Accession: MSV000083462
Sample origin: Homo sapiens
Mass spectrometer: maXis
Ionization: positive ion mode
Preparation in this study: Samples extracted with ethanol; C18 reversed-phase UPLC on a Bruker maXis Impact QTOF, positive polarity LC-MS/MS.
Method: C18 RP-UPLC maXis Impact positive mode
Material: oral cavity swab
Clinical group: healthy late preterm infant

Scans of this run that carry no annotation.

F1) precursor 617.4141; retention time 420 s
+ (up to 10%):
80.057 / 87.046 / 135.085 / 144.081 / 146.099 / 149.099 / 155.104 / 166.096 / 221.146 / 248.217 / 407.216 / 451.245 / 495.270 / 615.883
++ (10 to 50%):
89.062 / 102.070 / 121.068 / 124.084 / 147.084 / 165.096 / 177.118 / 247.213 / 291.241 / 540.021 / 615.382
+++ (over 50%):
133.090 / 614.380 / 614.881

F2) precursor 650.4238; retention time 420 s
++ (10 to 50%):
85.103 / 87.046 / 121.068 / 131.075 / 144.081 / 147.085 / 149.100 / 165.096 / 166.096 / 188.109 / 221.145 / 248.217 / 337.114 / 363.187 / 407.215 / 451.244 / 452.246 / 495.272 / 496.274 / 539.300 / 625.370 / 625.875 / 647.389
+++ (over 50%):
89.062 / 133.090 / 177.118 / 247.213 / 291.241

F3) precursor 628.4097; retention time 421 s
+ (up to 10%):
149.099 / 163.116 / 188.109 / 408.218 / 452.247 / 496.274 / 625.380
++ (10 to 50%):
85.104 / 87.047 / 121.068 / 144.081 / 147.085 / 165.096 / 166.095 / 177.117 / 221.145 / 248.217 / 291.241 / 292.245 / 363.188 / 407.216 / 451.243 / 495.273 / 539.299 / 603.358
+++ (over 50%):
89.062 / 133.090 / 247.213

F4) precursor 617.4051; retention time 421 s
+ (up to 10%):
71.088 / 87.047 / 144.081 / 146.098 / 149.100 / 155.104 / 166.096 / 248.216 / 407.215 / 478.003 / 495.271 / 558.035 / 615.885
++ (10 to 50%):
89.062 / 102.070 / 121.068 / 124.084 / 147.085 / 165.096 / 177.117 / 247.213 / 291.241 / 451.242 / 540.021 / 615.383
+++ (over 50%):
133.090 / 614.379 / 614.881

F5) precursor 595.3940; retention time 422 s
+ (up to 10%):
85.104 / 87.046 / 144.081 / 146.098 / 149.100 / 155.104 / 166.096 / 221.145 / 248.216 / 292.244 / 363.189 / 495.270 / 593.870
++ (10 to 50%):
89.062 / 102.070 / 121.068 / 124.085 / 147.084 / 165.096 / 177.117 / 247.213 / 291.241 / 407.216 / 451.243 / 593.367
+++ (over 50%):
133.090 / 592.365 / 592.867

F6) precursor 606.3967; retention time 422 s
+ (up to 10%):
603.370
++ (10 to 50%):
71.088 / 85.103 / 87.047 / 121.068 / 135.087 / 144.081 / 147.085 / 149.100 / 163.116 / 165.095 / 166.097 / 221.145 / 248.215 / 291.241 / 292.243 / 363.189 / 407.215 / 451.242 / 452.247 / 495.270 / 539.299 / 581.342 / 581.844
+++ (over 50%):
89.062 / 133.089 / 177.117 / 247.213

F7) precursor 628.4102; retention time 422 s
+ (up to 10%):
135.084
++ (10 to 50%):
85.103 / 87.046 / 121.067 / 134.092 / 144.081 / 147.085 / 149.100 / 163.117 / 165.096 / 166.096 / 175.101 / 177.117 / 221.145 / 248.217 / 291.241 / 292.244 / 363.187 / 407.217 / 451.243 / 452.248 / 495.270 / 603.358 / 603.861 / 625.379
+++ (over 50%):
89.062 / 133.090 / 247.213

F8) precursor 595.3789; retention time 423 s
+ (up to 10%):
85.104 / 87.046 / 89.062 / 102.070 / 121.068 / 124.085 / 135.085 / 144.081 / 146.099 / 147.084 / 149.100 / 163.115 / 165.095 / 166.096 / 177.117 / 221.146 / 247.213 / 248.216 / 291.240 / 407.216 / 451.244 / 495.268 / 593.367 / 593.869
++ (10 to 50%):
133.089 / 592.364 / 592.867
+++ (over 50%):
595.374

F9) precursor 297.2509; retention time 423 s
+ (up to 10%):
67.057 / 79.057 / 83.087 / 91.057 / 105.072 / 119.087 / 123.121 / 127.115 / 133.105 / 137.100 / 137.135 / 149.136 / 153.132 / 167.147 / 169.165 / 170.130 / 181.164 / 183.143 / 279.240
++ (10 to 50%):
81.072 / 93.072 / 95.088 / 107.088 / 109.104 / 121.104 / 135.120 / 155.148
+++ (over 50%):
169.127

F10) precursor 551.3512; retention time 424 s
+ (up to 10%):
85.103 / 87.047 / 89.062 / 102.070 / 121.068 / 124.085 / 135.084 / 144.080 / 147.085 / 149.100 / 163.115 / 165.095 / 166.095 / 177.117 / 247.212 / 248.215 / 251.089 / 291.240 / 407.215 / 451.244 / 495.272 / 549.667 / 549.841
++ (10 to 50%):
133.089 / 548.337 / 548.839 / 549.338
+++ (over 50%):
551.347

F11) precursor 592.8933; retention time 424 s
+ (up to 10%):
80.057 / 155.105 / 163.116 / 188.109 / 209.124 / 539.296 / 589.404
++ (10 to 50%):
85.104 / 87.047 / 102.071 / 124.084 / 135.084 / 144.081 / 147.085 / 149.100 / 165.095 / 166.095 / 177.117 / 221.146 / 248.216 / 291.240 / 407.215 / 451.243 / 495.271
+++ (over 50%):
89.062 / 121.068 / 133.089 / 247.213

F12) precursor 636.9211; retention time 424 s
+ (up to 10%):
85.103 / 87.047 / 102.071 / 155.105 / 175.101 / 292.243 / 338.117 / 363.190
++ (10 to 50%):
121.067 / 124.083 / 144.081 / 147.085 / 149.100 / 165.095 / 166.095 / 188.108 / 221.145 / 248.214 / 291.242 / 337.114 / 407.214 / 451.244 / 495.268 / 633.430
+++ (over 50%):
89.062 / 133.089 / 177.117 / 247.212

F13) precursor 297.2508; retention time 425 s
+ (up to 10%):
67.057 / 69.072 / 71.089 / 79.056 / 83.052 / 83.087 / 91.058 / 107.088 / 109.068 / 113.062 / 119.090 / 121.105 / 123.120 / 139.116 / 141.132 / 155.147 / 170.131 / 215.030
++ (10 to 50%):
81.072 / 93.072 / 95.088 / 109.104 / 135.120 / 169.127 / 169.163 / 184.147 / 251.245
+++ (over 50%):
183.143

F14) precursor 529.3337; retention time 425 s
+ (up to 10%):
85.104 / 89.061 / 102.070 / 124.084 / 133.090 / 135.084 / 144.080 / 147.084 / 149.101 / 163.116 / 165.095 / 166.096 / 177.117 / 233.084 / 247.212 / 251.086 / 291.240 / 407.217 / 451.243 / 495.269 / 504.306 / 526.653 / 526.992 / 527.326
++ (10 to 50%):
121.068 / 526.323 / 526.827
+++ (over 50%):
529.333

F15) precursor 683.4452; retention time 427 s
+ (up to 10%):
89.062 / 121.069 / 131.072 / 133.089 / 135.084 / 144.081 / 147.085 / 149.098 / 165.096 / 166.095 / 177.117 / 221.144 / 247.212 / 291.240 / 337.113 / 338.119 / 365.145 / 366.150 / 367.156 / 369.184 / 371.220 / 385.193 / 407.214 / 451.243 / 680.423 / 680.922 / 681.427
+++ (over 50%):
683.451

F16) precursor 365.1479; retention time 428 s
+ (up to 10%):
89.063 / 105.037
++ (10 to 50%):
243.106
+++ (over 50%):
365.148

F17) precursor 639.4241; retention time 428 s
+ (up to 10%):
85.104 / 89.062 / 121.068 / 133.090 / 144.082 / 147.086 / 149.100 / 165.096 / 166.094 / 177.118 / 188.109 / 221.147 / 247.215 / 261.232 / 291.240 / 407.216 / 451.242 / 636.394 / 636.896 / 637.398
+++ (over 50%):
639.426

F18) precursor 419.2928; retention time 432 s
+ (up to 10%):
105.037 / 109.106 / 112.052 / 127.042 / 142.065 / 155.075 / 163.081 / 164.083 / 171.071 / 293.148 / 301.154 / 353.217 / 371.224 / 415.200
+++ (over 50%):
419.293

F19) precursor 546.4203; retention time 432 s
++ (10 to 50%):
85.104 / 87.049 / 147.084 / 149.102 / 163.084 / 163.119 / 165.097 / 209.125 / 221.147 / 233.086 / 248.218 / 261.231 / 292.249 / 353.217 / 371.227 / 403.247 / 404.254 / 451.249 / 529.396 / 543.377 / 544.398
+++ (over 50%):
89.063 / 121.070 / 133.090 / 177.118 / 247.214 / 291.243 / 337.117

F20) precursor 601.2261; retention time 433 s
+ (up to 10%):
89.063 / 105.038 / 121.069 / 133.091 / 144.082 / 147.086 / 149.064 / 163.082 / 165.097 / 177.119 / 234.091 / 261.118 / 261.231 / 305.255 / 365.151 / 382.113 / 383.115 / 407.219 / 409.142 / 421.141 / 451.250 / 479.187 / 480.190 / 598.407 / 599.377
++ (10 to 50%):
233.087 / 381.109
+++ (over 50%):
601.225

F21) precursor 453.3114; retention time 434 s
+ (up to 10%):
71.090 / 73.032 / 80.058 / 85.104 / 87.048 / 121.106 / 149.067 / 161.066 / 177.120 / 205.056 / 207.062 / 215.030 / 233.079 / 251.066 / 251.087 / 277.109 / 289.172 / 296.207 / 321.133 / 428.288 / 428.792
++ (10 to 50%):
89.063 / 133.090 / 451.301
+++ (over 50%):
450.301 / 450.803 / 453.311

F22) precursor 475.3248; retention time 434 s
+ (up to 10%):
71.087 / 73.031 / 80.056 / 85.103 / 87.047 / 89.062 / 102.072 / 105.036 / 146.097 / 149.064 / 166.096 / 177.120 / 196.093 / 251.092 / 277.107 / 289.173 / 333.191 / 409.190 / 450.304 / 473.822
++ (10 to 50%):
133.090 / 472.315 / 472.819 / 473.322
+++ (over 50%):
473.364 / 475.325

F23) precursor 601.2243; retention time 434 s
+ (up to 10%):
85.105 / 89.062 / 105.037 / 121.069 / 133.090 / 144.082 / 147.085 / 149.064 / 163.082 / 165.096 / 177.118 / 234.089 / 261.119 / 261.231 / 365.149 / 382.110 / 383.115 / 409.135 / 421.142 / 480.187 / 481.190 / 599.378
++ (10 to 50%):
233.087 / 381.107 / 479.183
+++ (over 50%):
601.225

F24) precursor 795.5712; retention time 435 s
+ (up to 10%):
89.063 / 133.090 / 177.118 / 792.622 / 793.500 / 793.557
+++ (over 50%):
795.571

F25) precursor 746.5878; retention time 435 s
+ (up to 10%):
71.088 / 85.104 / 87.046 / 99.121 / 111.120 / 113.137 / 127.153 / 131.075 / 134.093 / 175.103 / 178.119 / 183.218 / 227.243 / 265.175 / 271.272 / 309.199 / 353.227 / 547.350 / 743.470
++ (10 to 50%):
89.062 / 117.096 / 221.145 / 315.303 / 729.560 / 730.569
+++ (over 50%):
133.090 / 177.118 / 746.586

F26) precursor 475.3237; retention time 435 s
+ (up to 10%):
85.106 / 121.069 / 142.091 / 144.079 / 154.091 / 177.120 / 207.062 / 218.105 / 233.077 / 251.088 / 277.110 / 318.218 / 333.198 / 419.243 / 473.231 / 473.818
++ (10 to 50%):
89.063 / 133.091 / 472.314 / 472.816
+++ (over 50%):
473.361 / 475.324

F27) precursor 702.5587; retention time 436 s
+ (up to 10%):
71.088 / 87.046 / 99.120 / 111.119 / 113.136 / 117.095 / 127.152 / 131.074 / 134.094 / 175.102 / 178.123 / 183.217 / 227.246 / 265.175 / 271.271 / 309.202 / 315.302 / 359.193 / 503.321 / 686.534
++ (10 to 50%):
85.104 / 221.146 / 365.148 / 685.531 / 702.559
+++ (over 50%):
89.062 / 133.090 / 177.118

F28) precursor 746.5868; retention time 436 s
+ (up to 10%):
71.088 / 85.104 / 87.046 / 99.120 / 111.119 / 113.135 / 125.135 / 127.152 / 131.074 / 134.094 / 161.123 / 175.102 / 178.120 / 183.217 / 227.245 / 265.172 / 271.272 / 309.201 / 547.349
++ (10 to 50%):
89.062 / 117.095 / 221.147 / 315.301 / 729.559 / 730.559
+++ (over 50%):
133.090 / 177.118 / 746.586

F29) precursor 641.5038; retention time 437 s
+ (up to 10%):
71.087 / 87.047 / 111.120 / 113.136 / 117.093 / 121.068 / 127.153 / 131.074 / 144.083 / 147.085 / 163.080 / 178.121 / 265.170 / 305.257 / 315.301 / 451.239 / 495.273 / 592.401 / 639.351 / 639.907
++ (10 to 50%):
85.103 / 134.093 / 177.118 / 221.146 / 261.230
+++ (over 50%):
89.062 / 133.090 / 639.427

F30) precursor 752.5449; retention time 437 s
+ (up to 10%):
749.466
+++ (over 50%):
752.546

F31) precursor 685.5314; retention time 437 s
+ (up to 10%):
71.086 / 87.047 / 117.095 / 121.067 / 127.152 / 131.075 / 134.093 / 144.083 / 147.084 / 175.102 / 178.123 / 227.244 / 261.232 / 265.177 / 271.273 / 355.295 / 362.242 / 407.215 / 636.429 / 682.420 / 683.929 / 685.525
++ (10 to 50%):
85.104 / 89.062 / 221.147 / 683.453
+++ (over 50%):
133.090 / 177.118

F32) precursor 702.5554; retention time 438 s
+ (up to 10%):
71.087 / 87.046 / 99.120 / 111.121 / 113.135 / 117.094 / 127.152 / 131.075 / 134.093 / 175.101 / 178.121 / 183.215 / 227.244 / 265.170 / 271.269 / 309.201 / 359.194 / 365.146 / 503.327 / 686.529
++ (10 to 50%):
85.103 / 89.062 / 221.145 / 315.299 / 685.529 / 702.555
+++ (over 50%):
133.089 / 177.117

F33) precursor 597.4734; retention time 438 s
+ (up to 10%):
71.087 / 87.047 / 99.119 / 111.120 / 117.093 / 121.068 / 131.074 / 134.093 / 149.063 / 166.095 / 175.100 / 178.120 / 221.144 / 261.228 / 371.240 / 415.267 / 479.177 / 553.442 / 594.398 / 595.871
++ (10 to 50%):
85.103 / 163.080 / 177.117 / 233.084 / 381.105
+++ (over 50%):
89.062 / 133.090 / 595.396

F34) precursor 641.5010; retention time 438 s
+ (up to 10%):
71.088 / 73.067 / 87.046 / 97.103 / 99.120 / 111.118 / 113.134 / 117.093 / 127.151 / 131.074 / 134.091 / 165.095 / 175.102 / 183.216 / 221.144 / 261.232 / 271.272 / 315.299 / 362.239 / 406.264 / 459.296 / 638.434 / 639.909
++ (10 to 50%):
85.103 / 177.117 / 639.424
+++ (over 50%):
89.062 / 133.089

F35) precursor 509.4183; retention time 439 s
+ (up to 10%):
87.043 / 90.065 / 105.035 / 111.118 / 113.137 / 117.094 / 134.092 / 144.080 / 149.064 / 178.120 / 195.130 / 221.144 / 283.182 / 289.171 / 296.203 / 318.216 / 327.213 / 333.201 / 340.228 / 362.244 / 415.190 / 507.241
++ (10 to 50%):
71.087 / 85.104 / 177.117
+++ (over 50%):
89.062 / 133.089 / 507.343

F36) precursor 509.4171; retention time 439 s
+ (up to 10%):
83.088 / 87.047 / 90.065 / 97.102 / 99.119 / 107.071 / 111.120 / 113.134 / 127.152 / 134.092 / 178.118 / 221.143 / 251.087 / 274.189 / 283.181 / 296.195 / 318.213 / 340.231 / 377.225 / 433.204
++ (10 to 50%):
71.088 / 85.103 / 177.116 / 327.210 / 333.196
+++ (over 50%):
89.062 / 133.088 / 507.342

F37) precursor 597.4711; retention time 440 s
+ (up to 10%):
71.088 / 87.046 / 99.118 / 111.118 / 113.134 / 117.093 / 127.150 / 131.074 / 134.093 / 178.119 / 183.216 / 221.146 / 227.246 / 233.082 / 239.154 / 271.270 / 283.180 / 318.213 / 340.228 / 371.238 / 415.263 / 553.444 / 563.338
++ (10 to 50%):
85.103 / 177.116 / 595.394
+++ (over 50%):
89.062 / 133.089

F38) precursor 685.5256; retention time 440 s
+ (up to 10%):
72.090 / 87.045 / 90.065 / 99.118 / 111.120 / 117.093 / 127.151 / 131.073 / 134.093 / 175.101 / 183.215 / 227.243 / 271.271 / 315.296 / 355.285 / 362.241 / 384.257 / 503.321 / 636.421 / 651.387 / 682.418 / 685.522
++ (10 to 50%):
85.103 / 177.117 / 221.144 / 683.446
+++ (over 50%):
89.062 / 133.089

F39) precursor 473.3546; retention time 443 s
+ (up to 10%):
89.062 / 102.070 / 133.090 / 177.117 / 233.078 / 251.088 / 277.101 / 333.196 / 450.298 / 450.797
+++ (over 50%):
473.357

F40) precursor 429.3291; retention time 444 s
+ (up to 10%):
85.030 / 89.063 / 133.087 / 181.043 / 207.059 / 233.077 / 251.085 / 274.186 / 277.103 / 406.272 / 406.766 / 407.269 / 426.366
+++ (over 50%):
429.329

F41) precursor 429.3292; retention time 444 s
+ (up to 10%):
85.031 / 87.048 / 89.062 / 124.083 / 133.090 / 161.070 / 163.034 / 177.115 / 207.058 / 233.073 / 251.085 / 271.136 / 274.187 / 277.104 / 293.151 / 321.134 / 340.228 / 345.241 / 347.144 / 406.270 / 406.770 / 426.370 / 427.363
+++ (over 50%):
429.329

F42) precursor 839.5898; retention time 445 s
+ (up to 10%):
89.062 / 133.089 / 177.116 / 501.271 / 835.630 / 836.638
+++ (over 50%):
839.591

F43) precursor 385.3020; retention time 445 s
+ (up to 10%):
89.062 / 161.070 / 163.032 / 174.076 / 181.040 / 183.083 / 189.050 / 196.087 / 205.096 / 207.059 / 225.070 / 227.109 / 233.076 / 249.121 / 252.090 / 271.140 / 274.180 / 277.102 / 293.152 / 295.113 / 321.128 / 347.142 / 362.241 / 362.742 / 365.158 / 383.320
++ (10 to 50%):
251.086
+++ (over 50%):
385.303

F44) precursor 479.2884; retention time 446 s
+ (up to 10%):
89.062 / 109.007 / 133.089 / 147.024 / 155.015 / 163.019 / 173.004 / 175.020 / 193.067 / 220.014 / 237.022 / 275.074 / 283.183 / 293.086 / 349.149 / 477.331
++ (10 to 50%):
137.003 / 191.015 / 201.000
+++ (over 50%):
219.011

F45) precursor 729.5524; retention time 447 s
+ (up to 10%):
71.087 / 87.045 / 97.103 / 99.119 / 113.135 / 117.093 / 127.150 / 131.074 / 134.092 / 141.168 / 161.121 / 175.102 / 178.119 / 227.242 / 265.173 / 271.271 / 315.299 / 384.254 / 547.347 / 726.471 / 727.458 / 729.552
++ (10 to 50%):
85.103 / 183.215 / 221.143
+++ (over 50%):
89.062 / 133.089 / 177.116

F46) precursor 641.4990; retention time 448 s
+ (up to 10%):
71.087 / 90.064 / 99.119 / 107.074 / 111.120 / 113.135 / 117.093 / 127.150 / 134.093 / 141.167 / 175.101 / 178.118 / 221.144 / 227.244 / 271.268 / 327.211 / 340.227 / 459.294 / 607.372
++ (10 to 50%):
85.102 / 177.117 / 183.215 / 326.210 / 338.118
+++ (over 50%):
89.062 / 133.089 / 325.207 / 337.113

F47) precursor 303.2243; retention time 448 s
+ (up to 10%):
147.040 / 155.073 / 161.069 / 167.059
++ (10 to 50%):
71.015 / 99.010 / 145.090
+++ (over 50%):
89.025

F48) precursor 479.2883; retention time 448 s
+ (up to 10%):
85.103 / 109.007 / 138.006 / 147.024 / 155.013 / 163.019 / 175.020 / 177.117 / 193.068 / 195.128 / 201.001 / 220.013 / 237.022 / 239.156 / 275.076 / 283.181 / 293.083 / 349.148 / 465.389 / 476.320 / 477.330
++ (10 to 50%):
89.062 / 133.089 / 137.003 / 191.015
+++ (over 50%):
219.011

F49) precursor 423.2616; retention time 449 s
+ (up to 10%):
181.998 / 237.059
++ (10 to 50%):
134.987 / 152.999 / 162.983 / 199.005
+++ (over 50%):
180.994

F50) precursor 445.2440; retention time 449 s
+ (up to 10%):
177.034 / 179.073 / 259.041 / 333.116 / 343.175 / 371.169 / 390.184
++ (10 to 50%):
315.105 / 389.180 / 445.244
+++ (over 50%):
443.346

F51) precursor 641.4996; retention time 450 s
+ (up to 10%):
71.088 / 87.046 / 90.065 / 99.119 / 111.119 / 113.134 / 117.094 / 125.136 / 127.151 / 131.074 / 134.092 / 141.168 / 175.101 / 178.119 / 221.144 / 271.268 / 459.293 / 639.431
++ (10 to 50%):
85.103 / 177.117 / 183.214 / 325.206 / 337.116 / 428.786 / 429.289
+++ (over 50%):
89.062 / 133.089 / 428.283
